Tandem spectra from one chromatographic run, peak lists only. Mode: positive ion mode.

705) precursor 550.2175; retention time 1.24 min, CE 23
93.740 100
94.179 100
104.296 96
245.876 90
83.773 87
167.546 84
65.497 83
114.483 80

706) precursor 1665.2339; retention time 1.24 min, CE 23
202.089 100
1254.910 70
175.555 59
576.428 56
1142.580 53
291.764 50
218.723 49
433.654 46

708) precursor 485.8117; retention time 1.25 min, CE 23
434.049 100
55.913 98
124.125 90
153.903 87
347.337 86

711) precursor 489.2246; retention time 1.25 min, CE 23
489.225 100
418.997 13
298.085 7
145.183 7

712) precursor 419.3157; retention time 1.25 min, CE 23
205.773 100
50.911 78
398.958 77
211.895 76
103.127 72
200.039 70
277.999 70

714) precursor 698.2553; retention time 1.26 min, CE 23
120.867 100
376.298 98
274.146 98
213.934 94
203.984 92
123.037 86
338.419 81

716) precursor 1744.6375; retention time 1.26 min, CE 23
248.527 100
429.669 99
485.978 96
775.099 96
1020.407 95
234.275 94
249.069 93

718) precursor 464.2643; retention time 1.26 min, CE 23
268.819 100
331.662 90
104.118 87
66.937 81

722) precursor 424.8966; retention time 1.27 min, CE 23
202.066 100
150.319 76
249.599 67
100.745 66

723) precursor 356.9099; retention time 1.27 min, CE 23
217.074 100
262.889 95
71.078 92
53.012 85
168.186 83
215.042 82
92.891 76
101.936 72

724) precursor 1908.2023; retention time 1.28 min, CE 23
1601.835 100
1482.515 98
1297.899 96
1594.927 92
1747.914 84
206.801 81
549.786 80
201.052 80
954.807 79
160.035 77
494.805 76
240.296 75
433.670 74
157.807 73

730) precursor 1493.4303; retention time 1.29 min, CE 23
154.999 100
940.243 88
531.497 82
190.916 81
206.839 80

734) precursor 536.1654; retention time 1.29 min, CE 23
299.061 100
415.036 50
503.108 49
281.053 35
315.898 30
359.824 30
332.994 29
258.173 28
110.046 27
427.772 27
520.974 27
103.128 25

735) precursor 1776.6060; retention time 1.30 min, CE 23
403.187 100
1574.148 96
824.391 94
193.210 92
249.715 91
289.466 91
276.397 86
290.226 85
187.402 83

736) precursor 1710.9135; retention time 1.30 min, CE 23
516.203 100
812.791 99
160.210 96
1457.476 90
213.569 87
562.798 86
178.046 79

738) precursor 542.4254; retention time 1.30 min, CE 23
219.554 100
151.285 97
70.898 95
397.372 87
90.899 86
90.827 86
198.379 86
67.667 83
64.477 82
67.451 82
250.596 82
66.223 75

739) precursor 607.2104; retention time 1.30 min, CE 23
202.089 100
202.066 89
214.937 54
418.462 54

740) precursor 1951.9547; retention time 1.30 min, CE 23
1845.152 100
151.510 96
368.061 92
184.036 91
299.482 87

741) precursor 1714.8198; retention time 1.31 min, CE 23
860.374 100
1461.498 98
554.842 96
394.631 94
1482.849 92
1099.110 89
277.705 86
315.907 84
223.851 84
815.831 83
804.518 81
205.884 81
617.705 80
305.432 80

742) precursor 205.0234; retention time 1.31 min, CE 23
205.023 100
88.978 26
71.081 11
98.074 10
108.147 9

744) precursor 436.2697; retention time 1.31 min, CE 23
357.910 100
377.004 92
54.970 91
134.046 85
138.900 82
241.749 79
69.096 77

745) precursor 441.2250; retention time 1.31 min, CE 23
441.225 100
276.011 6
333.943 5
62.996 5
425.798 5
69.955 4
415.212 4
326.013 4
81.046 4
67.989 4
254.995 4

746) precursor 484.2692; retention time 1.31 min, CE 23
484.276 100
203.070 39
61.049 36
435.092 30
323.773 30
122.133 26
90.001 26
238.795 26
275.188 26

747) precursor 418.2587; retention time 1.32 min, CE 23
88.978 100
385.852 70
197.865 65
293.040 63
75.103 62

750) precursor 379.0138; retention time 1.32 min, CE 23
54.094 100
197.690 91
64.139 86
165.247 86
96.784 85
69.167 83
79.528 79

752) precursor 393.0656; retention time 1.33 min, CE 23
112.004 100
114.895 96
64.537 86
128.357 82
53.386 80

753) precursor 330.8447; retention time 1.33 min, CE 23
95.129 100
185.220 96
94.089 89
138.893 87

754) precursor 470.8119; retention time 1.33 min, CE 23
452.416 100
196.960 88

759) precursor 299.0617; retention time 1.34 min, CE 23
299.061 100
130.885 52
118.918 46
168.930 44

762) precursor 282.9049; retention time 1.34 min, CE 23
164.197 100
214.946 91
53.954 89

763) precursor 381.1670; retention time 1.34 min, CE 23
381.167 100
53.846 8
172.339 8
72.422 7
203.070 7
227.012 7
76.845 7
62.260 7
107.498 7

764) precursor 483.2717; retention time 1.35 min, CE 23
483.272 100
237.790 15
53.986 15
123.010 14
256.781 14
114.931 13
142.052 13
82.988 13

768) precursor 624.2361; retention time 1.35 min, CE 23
202.066 100
239.096 78
281.083 67
278.785 62
145.041 61
72.018 56

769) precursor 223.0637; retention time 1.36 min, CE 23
223.063 100
101.217 16
95.274 16
148.617 15
193.652 15
70.921 14
134.395 14
87.291 14
122.470 14
114.783 14
147.555 13

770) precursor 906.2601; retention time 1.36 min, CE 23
429.089 100
355.070 97
239.095 79
352.371 70
479.702 69
797.897 69
791.927 66
491.401 65
816.473 62
107.925 60
121.003 60
703.858 59

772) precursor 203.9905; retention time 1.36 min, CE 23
203.991 100
189.977 16
87.059 16
66.060 16

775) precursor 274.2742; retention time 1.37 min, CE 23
274.274 100
202.066 13
92.941 8
56.056 8
149.050 7
128.083 7
50.925 7

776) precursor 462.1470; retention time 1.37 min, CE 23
122.478 100
193.887 99
104.328 94
334.649 92
84.472 88
414.260 88
91.706 88
308.086 82
176.562 81
62.602 80
175.299 79
63.660 77

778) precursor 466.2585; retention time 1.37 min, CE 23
440.385 100
83.090 83
74.921 79
86.022 72

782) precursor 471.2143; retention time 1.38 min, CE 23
471.214 100
468.917 25
233.071 23
132.056 22
290.252 22
334.844 21

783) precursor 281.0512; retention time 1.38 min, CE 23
281.051 100
63.969 45
98.085 44
78.063 43
251.844 42

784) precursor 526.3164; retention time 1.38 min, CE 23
277.959 100
215.260 89
151.035 86
295.049 85
60.046 85
69.890 81
75.978 78

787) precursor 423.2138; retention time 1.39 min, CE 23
423.214 100
314.565 9
70.572 9
83.287 9
388.064 9
54.132 8
71.625 8
365.647 8
60.996 7
67.341 7
67.807 7
133.536 6

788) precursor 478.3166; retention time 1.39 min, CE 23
422.507 100
325.845 98
305.271 92
65.062 89
294.366 82
276.009 77
240.913 77

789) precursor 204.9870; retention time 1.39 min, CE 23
204.987 100
88.978 19
144.041 16
144.824 15
48.068 15
104.139 14

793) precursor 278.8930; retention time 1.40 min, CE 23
80.948 100
76.665 31
236.604 31
55.199 31
98.632 30
81.669 30
131.303 28
96.771 27

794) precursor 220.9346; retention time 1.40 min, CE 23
90.977 100
153.870 25
56.062 23

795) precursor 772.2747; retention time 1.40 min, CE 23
80.948 100
239.095 37
536.273 34
528.740 34
438.085 32
406.805 29
157.057 29
392.789 27

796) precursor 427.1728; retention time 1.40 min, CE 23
427.171 100
80.948 31
272.990 23
385.793 21
59.006 19
219.020 19

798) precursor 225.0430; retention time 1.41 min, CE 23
225.043 100
203.049 33
112.083 32
223.213 30
116.090 28

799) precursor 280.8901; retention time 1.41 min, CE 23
196.895 100
96.111 99
145.966 80

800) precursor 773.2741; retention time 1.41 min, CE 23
703.483 100
422.685 95
468.188 86
229.848 79
222.245 78
398.772 76

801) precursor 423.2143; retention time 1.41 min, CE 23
308.762 100
80.948 88
386.727 57
388.887 55
197.941 50
57.977 50
299.892 50
55.966 46
193.927 46

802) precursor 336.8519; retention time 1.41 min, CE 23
202.089 100
310.814 59
163.067 47
293.088 47

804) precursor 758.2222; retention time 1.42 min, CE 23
299.062 100
429.089 56
503.107 53
355.069 38
415.036 34
359.029 33
281.050 22
239.094 21
221.085 18
149.045 13
167.056 10
758.221 10
225.043 7
80.948 7

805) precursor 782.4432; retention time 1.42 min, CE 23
432.693 100
548.611 86
430.697 85
490.652 71
550.608 44
488.655 38
546.614 32
256.821 29
372.738 28
434.691 27
606.570 26
374.735 24
608.565 22
314.779 21

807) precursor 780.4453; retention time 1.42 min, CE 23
430.696 100
488.655 60
548.610 48
546.614 47
490.652 44
432.693 38
428.700 32
372.738 32
606.569 27
254.823 20
604.571 19
256.820 17
314.780 15
370.741 14

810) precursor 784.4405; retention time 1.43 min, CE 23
432.694 100
550.608 76
434.691 70
490.652 60
430.696 52
548.610 47
374.735 36
256.821 30
608.566 29
552.604 27
372.738 20
488.656 20
258.818 18
316.776 16

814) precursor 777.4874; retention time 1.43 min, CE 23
488.656 100
430.697 92
546.615 87
428.700 87
486.658 57
254.825 54
604.574 49
544.616 39
196.866 31
324.028 27
256.821 27
568.556 27
607.596 26
360.304 24

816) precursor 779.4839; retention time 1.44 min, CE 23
430.696 100
488.657 59
432.694 57
548.612 56
490.652 56
546.614 48
372.739 47
428.700 46
606.569 44
486.658 29
604.574 27
312.783 23
314.780 22
196.865 21

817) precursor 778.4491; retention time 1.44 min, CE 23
430.696 100
546.614 86
428.700 82
488.655 76
486.658 50
604.572 47
544.618 40
370.741 31
254.824 24
372.738 24
312.782 17
256.821 13
196.865 12
662.533 11

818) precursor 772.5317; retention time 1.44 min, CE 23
422.687 100
180.008 97
102.029 94
252.250 87
287.280 85
82.045 83
107.939 82
171.982 81

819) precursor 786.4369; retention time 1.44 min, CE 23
434.691 100
432.694 80
550.608 67
552.605 66
436.688 43
610.564 31
490.651 30
258.817 25
430.696 22
256.821 21
374.735 20
316.776 20
554.603 20
376.733 18

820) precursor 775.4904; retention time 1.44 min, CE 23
428.699 100
544.618 65
486.659 57
426.675 56
111.061 53
225.996 52

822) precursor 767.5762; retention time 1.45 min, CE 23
336.404 100
583.089 95
224.849 94
80.922 93
83.022 89
257.103 81

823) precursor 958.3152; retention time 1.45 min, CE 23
666.524 100
548.611 99
664.527 88
550.607 77
668.522 64
782.444 53
608.566 50
784.438 50
606.569 48
546.613 46
432.693 45
490.654 39
488.655 39
430.696 36

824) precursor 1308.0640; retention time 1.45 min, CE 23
782.442 100
780.445 62
784.439 58
778.448 14
958.316 13
956.317 12
786.437 12
960.311 5

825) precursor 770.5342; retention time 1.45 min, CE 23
202.066 100
685.833 73
157.155 51
349.233 49
187.111 49
287.119 48

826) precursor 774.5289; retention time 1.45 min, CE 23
467.395 100
344.971 75
81.095 71
242.054 70
627.703 69
286.077 68
108.005 66

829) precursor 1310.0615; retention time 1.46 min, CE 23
784.439 100
782.442 89
786.435 43
780.445 38
958.315 17
960.312 13
956.320 8
788.435 7
778.447 7
962.305 7
666.527 5
664.529 4

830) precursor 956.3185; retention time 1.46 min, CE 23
664.528 100
548.611 95
606.569 68
666.525 67
546.615 57
488.655 43
780.444 43
490.652 43
430.697 40
782.442 36
662.529 34
432.695 33
604.573 29
608.567 29

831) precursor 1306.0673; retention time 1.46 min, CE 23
780.445 100
782.442 91
778.448 37
784.439 26
956.317 16
958.316 10
954.317 9
786.439 5
664.527 4

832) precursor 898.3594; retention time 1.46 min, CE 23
548.611 100
430.698 62
606.571 55
432.695 47
546.615 47
782.445 47
490.653 46
550.608 44
780.446 38
488.655 38
608.566 35
254.825 34
604.571 31
666.526 27

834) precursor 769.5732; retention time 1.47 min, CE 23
722.738 100
321.062 91
98.925 85
129.025 83
203.071 75

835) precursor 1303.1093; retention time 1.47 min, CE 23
780.445 100
782.442 99
784.440 57
778.449 53
786.437 17
958.318 14
954.320 13
956.316 13
664.528 10
1018.279 7
1016.280 7
788.432 7
780.529 6
1014.276 6

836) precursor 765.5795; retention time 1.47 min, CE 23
115.846 100
140.993 97
103.016 93

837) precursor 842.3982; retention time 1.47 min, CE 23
784.437 100
782.441 97
548.611 74
550.608 62
256.821 46
432.693 46
490.653 44
786.441 41
608.567 34
138.907 32
434.693 31
668.523 29
258.818 28
666.526 28

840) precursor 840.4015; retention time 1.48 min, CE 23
780.446 100
782.441 79
548.612 64
490.653 61
256.821 60
784.440 57
430.697 48
488.655 42
550.608 40
778.443 39
606.571 35
664.528 33
254.824 29
546.616 28

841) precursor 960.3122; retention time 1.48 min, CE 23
550.608 100
668.521 93
666.525 73
552.605 55
608.566 52
548.610 50
610.561 40
432.694 37
490.652 34
434.693 30
726.481 28
784.443 27
670.520 27
664.529 25

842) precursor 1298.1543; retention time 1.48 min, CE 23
782.443 100
780.444 85
784.438 68
778.449 31
776.452 20
958.317 19
786.437 17
960.316 15
956.319 13
804.113 9
954.325 9
1018.281 9
1143.233 8
788.424 7

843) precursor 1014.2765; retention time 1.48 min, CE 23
664.527 100
548.611 65
666.524 55
662.530 51
606.568 49
546.613 48
782.442 43
780.442 42
722.486 31
488.654 25
724.486 25
430.695 25
604.572 25
490.651 17

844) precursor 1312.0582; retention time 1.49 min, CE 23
784.439 100
786.436 75
782.442 56
788.433 25
780.444 16
960.314 14
962.313 12
958.314 7
1018.270 4

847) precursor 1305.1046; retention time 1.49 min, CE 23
782.441 100
780.445 88
784.439 75
778.449 34
786.434 32
958.318 15
956.316 14
960.315 11
788.431 8
1014.270 8
662.534 7
256.821 6
776.453 5
664.529 5

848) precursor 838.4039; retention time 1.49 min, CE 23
780.444 100
430.698 84
548.610 76
488.653 74
778.449 69
546.615 64
604.571 54
782.445 40
256.821 40
138.907 40
254.824 39
606.572 35
490.653 33
547.025 31

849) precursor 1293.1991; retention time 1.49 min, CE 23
782.441 100
780.447 93
784.439 65
778.450 27
786.432 20
960.311 20
956.315 18
1014.275 18
958.310 17
664.528 10
394.989 10
806.964 9
734.932 9
815.017 9

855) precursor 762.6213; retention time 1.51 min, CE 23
480.985 100
695.901 97
528.076 92
434.900 89
357.066 88
81.114 86
411.965 82
374.101 82
133.948 78

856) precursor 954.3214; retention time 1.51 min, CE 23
546.614 100
664.528 99
662.529 93
604.573 68
780.445 68
430.696 58
548.612 55
606.568 49
544.616 41
488.656 41
722.487 36
428.700 27
490.653 26
660.534 26

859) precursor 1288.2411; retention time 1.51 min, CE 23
782.442 100
958.313 98
780.446 86
784.440 78
956.323 70
960.314 34
778.448 29
954.320 28
786.438 24
1016.279 18
962.305 15
428.387 15
856.067 14
525.414 14

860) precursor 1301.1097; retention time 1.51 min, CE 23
780.445 100
782.442 72
778.449 57
784.439 31
956.318 16
954.319 16
786.436 15
776.449 15
952.324 12
788.442 9
958.313 8
800.407 7
254.824 6
784.353 5

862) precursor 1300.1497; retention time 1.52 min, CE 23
778.447 100
782.442 95
784.440 82
776.452 62
780.447 50
786.435 36
958.317 28
960.316 23
956.326 12
138.907 9
457.427 9
607.334 8
824.737 8
475.487 8

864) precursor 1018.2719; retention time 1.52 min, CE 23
666.526 100
550.608 91
668.521 86
784.442 85
548.609 76
782.444 50
608.566 44
664.529 40
552.605 32
432.693 32
606.567 32
724.483 32
610.562 29
490.652 28

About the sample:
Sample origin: Homo sapiens
Mass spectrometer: Thermo Orbitrap Exploris 240
Time: 24 hours post infection
Strain: HFF-hTERT fibroblasts
Material: cultured fibroblast cells
Treatment: HCMV infection (TB40/E-GFP)
This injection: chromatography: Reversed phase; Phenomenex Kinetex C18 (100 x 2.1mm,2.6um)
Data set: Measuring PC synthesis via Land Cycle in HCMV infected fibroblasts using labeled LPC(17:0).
